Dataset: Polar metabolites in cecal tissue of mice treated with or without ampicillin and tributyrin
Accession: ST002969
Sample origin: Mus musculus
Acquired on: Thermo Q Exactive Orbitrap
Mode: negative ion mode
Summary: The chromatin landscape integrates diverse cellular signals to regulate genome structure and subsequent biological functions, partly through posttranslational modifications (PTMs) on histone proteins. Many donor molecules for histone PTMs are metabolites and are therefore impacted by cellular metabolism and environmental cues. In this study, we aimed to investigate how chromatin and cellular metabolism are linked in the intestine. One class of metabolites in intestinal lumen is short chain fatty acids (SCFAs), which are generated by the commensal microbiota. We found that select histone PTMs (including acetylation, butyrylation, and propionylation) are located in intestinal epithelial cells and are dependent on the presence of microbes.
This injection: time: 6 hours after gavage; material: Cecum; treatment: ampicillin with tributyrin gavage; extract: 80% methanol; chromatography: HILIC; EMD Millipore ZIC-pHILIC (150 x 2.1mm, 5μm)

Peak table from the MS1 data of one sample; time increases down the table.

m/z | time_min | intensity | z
343.140 | 2.87 | 2.7e5 | -
375.185 | 2.87 | 2.5e5 | -
207.012 | 2.87 | 2.3e5 | -
249.078 | 2.87 | 2.3e5 | 2
280.122 | 2.87 | 2.1e5 | -
343.213 | 2.87 | 2.1e5 | -
215.093 | 2.87 | 2.1e5 | -
228.160 | 2.87 | 2.1e5 | -
68.996 | 2.87 | 2.0e5 | -
214.145 | 2.87 | 2.0e5 | -
216.070 | 2.87 | 2.0e5 | 1
304.113 | 2.87 | 1.8e5 | -
202.054 | 2.87 | 1.8e5 | -
182.046 | 2.87 | 1.8e5 | -
288.620 | 2.87 | 1.8e5 | -
409.236 | 2.87 | 1.7e5 | 1
91.022 | 2.87 | 1.7e5 | -
261.134 | 2.87 | 1.7e5 | -
218.086 | 2.87 | 1.6e5 | -
327.218 | 2.87 | 1.6e5 | -
175.098 | 2.87 | 1.6e5 | -
101.061 | 2.87 | 1.5e5 | -
185.082 | 2.87 | 1.5e5 | -
186.114 | 2.87 | 1.5e5 | -
401.164 | 2.87 | 1.4e5 | -
206.082 | 2.87 | 1.4e5 | -
173.082 | 2.87 | 1.3e5 | -
285.207 | 2.87 | 1.3e5 | -
199.098 | 2.87 | 1.3e5 | -
189.113 | 2.87 | 1.1e5 | -
331.249 | 2.87 | 1.1e5 | -
309.207 | 2.87 | 1.1e5 | -
155.071 | 2.87 | 1.1e5 | -
190.054 | 2.87 | 1.1e5 | -
110.025 | 2.87 | 1.1e5 | -
149.061 | 2.87 | 1.0e5 | -
127.077 | 2.87 | 1.0e5 | -
234.065 | 2.87 | 1.0e5 | -
201.077 | 2.87 | 9.9e4 | -
270.125 | 2.87 | 9.4e4 | -
183.103 | 2.87 | 9.3e4 | -
360.239 | 2.87 | 8.8e4 | -
297.127 | 2.87 | 8.6e4 | -
243.124 | 2.87 | 8.0e4 | -
184.098 | 2.87 | 7.9e4 | -
140.072 | 2.87 | 7.8e4 | -
144.103 | 2.87 | 7.4e4 | -
325.202 | 2.87 | 7.3e4 | -
217.108 | 2.87 | 7.3e4 | -
216.124 | 2.87 | 7.2e4 | -
213.113 | 2.87 | 6.6e4 | -
353.233 | 2.87 | 6.4e4 | -
203.093 | 2.87 | 6.4e4 | -
203.129 | 2.87 | 6.1e4 | -
187.061 | 2.87 | 6.0e4 | -
226.109 | 2.87 | 5.9e4 | -
78.959 | 2.87 | 5.8e4 | -
368.148 | 2.87 | 5.7e4 | -
213.077 | 2.87 | 5.7e4 | -
275.150 | 2.87 | 5.4e4 | -
289.130 | 2.87 | 5.3e4 | -
333.207 | 2.87 | 5.1e4 | -
152.072 | 2.87 | 5.0e4 | -
247.072 | 2.87 | 4.8e4 | -
285.126 | 2.87 | 4.8e4 | -
238.109 | 2.87 | 4.3e4 | -
214.109 | 2.87 | 4.3e4 | -
377.199 | 2.87 | 4.2e4 | -
607.350 | 2.87 | 4.5e5 | -
526.315 | 2.87 | 4.4e5 | -
460.284 | 2.87 | 4.2e5 | -
562.316 | 2.87 | 4.0e5 | -
511.328 | 2.87 | 3.5e5 | -
495.332 | 2.87 | 3.3e5 | -
450.299 | 2.87 | 3.2e5 | -
496.305 | 2.87 | 3.1e5 | -
570.343 | 2.87 | 3.1e5 | -
609.365 | 2.87 | 2.6e5 | -
482.121 | 2.87 | 2.1e5 | -
253.051 | 2.90 | 4.4e5 | 1
311.090 | 2.90 | 2.5e5 | -
179.012 | 2.90 | 2.3e5 | -
114.936 | 2.90 | 1.7e5 | -
127.001 | 2.90 | 9.5e4 | -
170.082 | 2.90 | 6.9e4 | -
116.935 | 2.90 | 6.2e4 | -
211.061 | 2.90 | 5.5e4 | -
233.103 | 2.90 | 5.3e4 | -
438.299 | 2.90 | 4.1e5 | -
517.229 | 2.90 | 3.2e5 | -
494.362 | 2.90 | 2.1e5 | -
572.340 | 2.90 | 1.9e5 | -
806.585 | 2.90 | 1.5e5 | -
143.035 | 2.93 | 7.1e4 | -
117.056 | 2.93 | 5.1e4 | -
342.088 | 2.93 | 4.5e4 | -
855.595 | 2.96 | 1.7e5 | -
850.561 | 2.96 | 1.3e5 | -
824.546 | 2.96 | 1.2e5 | -
752.558 | 2.96 | 1.1e5 | -
768.550 | 2.96 | 9.5e4 | -
701.534 | 2.96 | 9.4e4 | -
775.598 | 2.96 | 6.7e4 | -
855.658 | 2.96 | 5.3e4 | -
791.595 | 2.96 | 4.2e4 | -
121.030 | 2.99 | 1.6e5 | -
114.936 | 2.99 | 1.2e5 | -
135.971 | 2.99 | 1.0e5 | -
96.970 | 2.99 | 6.6e4 | -
60.979 | 2.99 | 5.0e4 | -
800.545 | 2.99 | 1.6e5 | -
116.929 | 3.02 | 2.3e5 | -
61.008 | 3.02 | 1.2e5 | -
156.067 | 3.02 | 6.1e4 | -
833.610 | 3.02 | 9.6e4 | -
777.548 | 3.02 | 8.9e4 | -
856.605 | 3.02 | 8.4e4 | 1
865.503 | 3.02 | 6.6e4 | -
128.035 | 3.05 | 2.5e5 | -
134.895 | 3.05 | 1.1e5 | -
93.010 | 3.05 | 8.3e4 | -
605.407 | 3.05 | 7.6e4 | -
528.274 | 3.05 | 4.3e4 | -
128.010 | 3.08 | 3.6e5 | 1
169.098 | 3.08 | 2.2e5 | 1
170.021 | 3.08 | 2.0e5 | -
778.574 | 3.08 | 5.2e4 | -
146.046 | 3.11 | 5.3e4 | -
774.545 | 3.11 | 1.7e5 | -
60.977 | 3.14 | 1.3e5 | -
84.991 | 3.14 | 6.9e4 | -
447.135 | 3.14 | 9.2e4 | -
61.009 | 3.17 | 1.3e5 | -
726.545 | 3.21 | 1.7e5 | -
851.565 | 3.21 | 6.8e4 | -
753.563 | 3.21 | 4.4e4 | -
773.533 | 3.24 | 1.0e5 | -
96.009 | 3.26 | 7.0e4 | -
162.067 | 3.26 | 4.5e4 | -
183.005 | 3.26 | 4.3e4 | -
765.528 | 3.27 | 1.3e5 | -
166.054 | 3.29 | 2.7e5 | -
56.996 | 3.29 | 4.7e4 | -
741.528 | 3.30 | 1.2e5 | -
728.559 | 3.30 | 5.8e4 | -
770.514 | 3.30 | 5.3e4 | -
102.056 | 3.32 | 2.8e5 | -
772.529 | 3.33 | 1.8e5 | -
114.936 | 3.35 | 6.8e4 | -
767.544 | 3.36 | 2.3e5 | -
94.981 | 3.38 | 1.9e5 | -
153.019 | 3.38 | 1.7e5 | -
61.008 | 3.38 | 1.6e5 | -
77.013 | 3.38 | 1.1e5 | -
137.083 | 3.38 | 5.5e4 | -
788.521 | 3.39 | 6.0e4 | -
736.493 | 3.39 | 5.6e4 | -
869.576 | 3.39 | 4.9e4 | -
213.150 | 3.41 | 4.5e4 | -
738.509 | 3.42 | 2.0e5 | -
763.512 | 3.42 | 1.1e5 | -
775.547 | 3.42 | 9.1e4 | -
725.536 | 3.42 | 7.8e4 | -
791.543 | 3.42 | 7.4e4 | -
840.540 | 3.42 | 5.7e4 | -
66.010 | 3.44 | 2.0e5 | -
97.041 | 3.44 | 1.9e5 | -
159.068 | 3.44 | 1.9e5 | -
186.078 | 3.44 | 1.4e5 | -
144.057 | 3.44 | 1.0e5 | -
93.010 | 3.44 | 9.9e4 | -
146.072 | 3.44 | 8.0e4 | -
162.079 | 3.44 | 6.6e4 | -
166.082 | 3.44 | 6.2e4 | -
116.025 | 3.44 | 6.1e4 | -
135.068 | 3.44 | 5.6e4 | -
189.078 | 3.44 | 5.6e4 | -
100.004 | 3.44 | 5.4e4 | -
94.041 | 3.44 | 4.8e4 | -
191.058 | 3.44 | 4.3e4 | -
868.572 | 3.45 | 9.2e4 | -
503.265 | 3.45 | 5.3e4 | 1
72.987 | 3.48 | 1.6e5 | -
256.101 | 3.48 | 4.5e4 | -
555.273 | 3.48 | 2.1e5 | 1
739.513 | 3.48 | 9.7e4 | -
871.592 | 3.48 | 9.0e4 | -
721.505 | 3.48 | 9.0e4 | -
715.512 | 3.48 | 7.5e4 | -
121.030 | 3.51 | 1.3e5 | -
60.978 | 3.51 | 9.2e4 | -
114.936 | 3.51 | 6.4e4 | -
621.401 | 3.54 | 1.5e5 | 1
509.289 | 3.54 | 1.1e5 | -
471.333 | 3.54 | 8.3e4 | 1
93.009 | 3.57 | 6.9e4 | -
211.084 | 3.57 | 5.9e4 | -
202.054 | 3.57 | 4.8e4 | -
842.556 | 3.57 | 3.1e5 | -
507.273 | 3.57 | 1.7e5 | 1
698.486 | 3.57 | 5.3e4 | -
121.052 | 3.60 | 4.7e5 | -
133.052 | 3.60 | 3.9e5 | 1
131.036 | 3.60 | 3.1e5 | -
159.068 | 3.60 | 2.6e5 | -
163.063 | 3.60 | 2.5e5 | -
150.067 | 3.60 | 2.5e5 | -
157.052 | 3.60 | 2.5e5 | -
171.068 | 3.60 | 2.2e5 | -
269.045 | 3.60 | 2.2e5 | 1
186.079 | 3.60 | 2.2e5 | -
173.083 | 3.60 | 1.8e5 | -
96.057 | 3.60 | 1.7e5 | -
172.063 | 3.60 | 1.5e5 | -
90.010 | 3.60 | 1.5e5 | -
177.078 | 3.60 | 1.2e5 | -
144.057 | 3.60 | 1.2e5 | -
116.025 | 3.60 | 1.1e5 | -
162.079 | 3.60 | 1.0e5 | -
198.079 | 3.60 | 9.9e4 | -
213.090 | 3.60 | 9.8e4 | -
149.995 | 3.60 | 9.6e4 | -
174.078 | 3.60 | 9.0e4 | -
189.078 | 3.60 | 8.4e4 | -
160.063 | 3.60 | 8.3e4 | -
200.094 | 3.60 | 8.1e4 | -
225.090 | 3.60 | 7.5e4 | -
190.074 | 3.60 | 7.3e4 | -
148.063 | 3.60 | 7.0e4 | -
123.068 | 3.60 | 7.0e4 | -
158.047 | 3.60 | 6.9e4 | -
94.041 | 3.60 | 6.8e4 | -
184.063 | 3.60 | 6.5e4 | -
117.021 | 3.60 | 6.4e4 | -
158.072 | 3.60 | 6.0e4 | -
202.073 | 3.60 | 5.8e4 | -
212.094 | 3.60 | 5.8e4 | -
89.015 | 3.60 | 5.7e4 | -
133.041 | 3.60 | 5.7e4 | -
146.036 | 3.60 | 5.7e4 | -
160.052 | 3.60 | 5.5e4 | -
151.063 | 3.60 | 5.4e4 | -
216.089 | 3.60 | 5.3e4 | -
214.074 | 3.60 | 5.0e4 | -
210.079 | 3.60 | 4.8e4 | -
147.031 | 3.60 | 4.5e4 | -
134.060 | 3.60 | 4.5e4 | -
79.030 | 3.60 | 4.4e4 | -
727.550 | 3.60 | 7.5e4 | -
866.556 | 3.60 | 6.9e4 | 1
495.279 | 3.60 | 5.7e4 | -
60.977 | 3.66 | 1.5e5 | -
199.043 | 3.66 | 1.2e5 | -
819.559 | 3.67 | 3.8e5 | -
483.273 | 3.67 | 1.3e5 | 1
716.524 | 3.67 | 9.7e4 | -
816.541 | 3.67 | 8.6e4 | -
844.572 | 3.70 | 2.6e5 | 1
843.560 | 3.70 | 1.6e5 | -
792.541 | 3.70 | 1.3e5 | 1
466.308 | 3.70 | 6.8e4 | -
515.305 | 3.70 | 5.2e4 | -
121.030 | 3.72 | 1.3e5 | -
144.992 | 3.72 | 6.4e4 | -
114.936 | 3.72 | 5.0e4 | -
91.030 | 3.75 | 2.8e5 | -
61.008 | 3.75 | 1.4e5 | -
242.013 | 3.78 | 4.3e4 | -
187.134 | 3.87 | 1.8e5 | -
60.977 | 3.87 | 1.4e5 | -
129.092 | 3.87 | 9.8e4 | -
244.032 | 3.87 | 5.9e4 | -
72.987 | 3.91 | 1.5e5 | -
121.030 | 3.94 | 1.3e5 | -
114.936 | 3.94 | 6.1e4 | -
538.321 | 3.94 | 3.3e5 | 1
60.978 | 3.97 | 1.4e5 | -
253.108 | 3.97 | 7.6e4 | -
869.557 | 3.97 | 8.8e4 | -
363.018 | 4.00 | 4.1e5 | 1
172.991 | 4.00 | 1.2e5 | -
165.019 | 4.00 | 6.0e4 | -
258.117 | 4.00 | 5.4e4 | -
314.034 | 4.03 | 7.0e4 | -
169.087 | 4.03 | 5.0e4 | -
681.297 | 4.03 | 5.5e4 | -
124.052 | 4.06 | 2.2e5 | -
93.010 | 4.06 | 1.1e5 | -
196.025 | 4.06 | 1.1e5 | -
59.985 | 4.06 | 9.7e4 | -
187.098 | 4.06 | 7.1e4 | -
476.278 | 4.06 | 6.3e4 | -
120.057 | 4.09 | 4.5e5 | 1
65.998 | 4.09 | 4.1e5 | -
68.014 | 4.09 | 4.0e5 | -
66.010 | 4.09 | 4.0e5 | -
82.030 | 4.09 | 3.7e5 | -
118.041 | 4.09 | 3.4e5 | -
131.036 | 4.09 | 3.3e5 | -
134.036 | 4.09 | 3.2e5 | 1
147.068 | 4.09 | 2.8e5 | -
136.052 | 4.09 | 2.8e5 | -
123.056 | 4.09 | 2.5e5 | -
159.068 | 4.09 | 2.4e5 | -
148.052 | 4.09 | 2.4e5 | -
122.036 | 4.09 | 2.4e5 | -
163.063 | 4.09 | 2.2e5 | -
90.010 | 4.09 | 2.1e5 | -
69.009 | 4.09 | 2.0e5 | -
108.020 | 4.09 | 2.0e5 | -
108.057 | 4.09 | 2.0e5 | -
81.046 | 4.09 | 1.8e5 | -
134.072 | 4.09 | 1.6e5 | -
173.083 | 4.09 | 1.5e5 | -
86.025 | 4.09 | 1.5e5 | -
172.063 | 4.09 | 1.4e5 | -
104.026 | 4.09 | 1.3e5 | -
144.057 | 4.09 | 1.3e5 | -
146.072 | 4.09 | 1.2e5 | -
198.079 | 4.09 | 1.2e5 | -
98.036 | 4.09 | 1.2e5 | -
149.047 | 4.09 | 1.2e5 | -
162.067 | 4.09 | 1.1e5 | -
116.025 | 4.09 | 1.1e5 | -
94.041 | 4.09 | 1.1e5 | -
177.078 | 4.09 | 1.0e5 | -
162.079 | 4.09 | 1.0e5 | -
94.005 | 4.09 | 8.8e4 | -
97.005 | 4.09 | 8.7e4 | -
189.078 | 4.09 | 8.4e4 | -
174.078 | 4.09 | 8.2e4 | -
213.089 | 4.09 | 8.2e4 | -
80.026 | 4.09 | 7.8e4 | -
135.031 | 4.09 | 7.8e4 | -
158.047 | 4.09 | 7.6e4 | -
148.063 | 4.09 | 6.8e4 | -
146.036 | 4.09 | 6.8e4 | -
79.030 | 4.09 | 6.7e4 | -
89.015 | 4.09 | 6.6e4 | -
191.058 | 4.09 | 6.6e4 | -
120.020 | 4.09 | 6.5e4 | -
173.047 | 4.09 | 6.5e4 | -
183.067 | 4.09 | 6.1e4 | -
155.071 | 4.09 | 6.0e4 | -
164.047 | 4.09 | 5.9e4 | -
160.052 | 4.09 | 5.9e4 | -
140.047 | 4.09 | 5.7e4 | -
202.073 | 4.09 | 5.6e4 | -
119.036 | 4.09 | 5.5e4 | -
139.051 | 4.09 | 5.3e4 | -
152.047 | 4.09 | 5.2e4 | -
133.041 | 4.09 | 5.1e4 | -
123.068 | 4.09 | 5.1e4 | -
135.056 | 4.09 | 5.0e4 | -
159.031 | 4.09 | 5.0e4 | -
93.046 | 4.09 | 4.7e4 | -
188.058 | 4.09 | 4.7e4 | -
216.089 | 4.09 | 4.6e4 | -
191.094 | 4.09 | 4.6e4 | -
270.117 | 4.12 | 1.7e5 | 1
72.987 | 4.12 | 1.4e5 | -
871.534 | 4.16 | 8.9e4 | 1
761.547 | 4.16 | 4.2e4 | -
175.098 | 4.18 | 4.7e4 | -
494.258 | 4.19 | 1.4e5 | 1
855.504 | 4.22 | 4.7e5 | 1
122.036 | 4.24 | 1.4e5 | -
111.009 | 4.24 | 6.4e4 | -
187.025 | 4.24 | 6.3e4 | -
143.035 | 4.24 | 5.0e4 | -
637.396 | 4.25 | 4.4e4 | -
93.010 | 4.27 | 1.0e5 | -
114.936 | 4.31 | 3.7e5 | -
147.031 | 4.31 | 4.5e4 | -
117.021 | 4.31 | 4.4e4 | -
584.054 | 4.31 | 6.8e4 | 1
213.964 | 4.34 | 1.2e5 | -
196.011 | 4.34 | 1.1e5 | -
831.504 | 4.34 | 1.8e5 | -
575.359 | 4.34 | 7.8e4 | -
116.935 | 4.37 | 1.8e5 | -
61.008 | 4.37 | 1.3e5 | -
188.986 | 4.37 | 6.4e4 | -
235.121 | 4.37 | 4.6e4 | -
545.315 | 4.40 | 5.1e4 | 1
492.243 | 4.40 | 4.5e4 | 1
120.901 | 4.43 | 3.8e5 | -
99.020 | 4.43 | 3.3e5 | -
185.028 | 4.43 | 3.0e5 | -
162.894 | 4.43 | 2.3e5 | -
160.897 | 4.43 | 2.3e5 | -
239.997 | 4.43 | 1.9e5 | -
164.891 | 4.43 | 6.8e4 | -
101.036 | 4.43 | 6.1e4 | -
123.020 | 4.43 | 6.1e4 | -
863.560 | 4.43 | 1.8e5 | 1
93.010 | 4.46 | 1.3e5 | -
215.093 | 4.46 | 5.8e4 | -
152.046 | 4.46 | 5.6e4 | -
838.561 | 4.46 | 4.3e5 | -
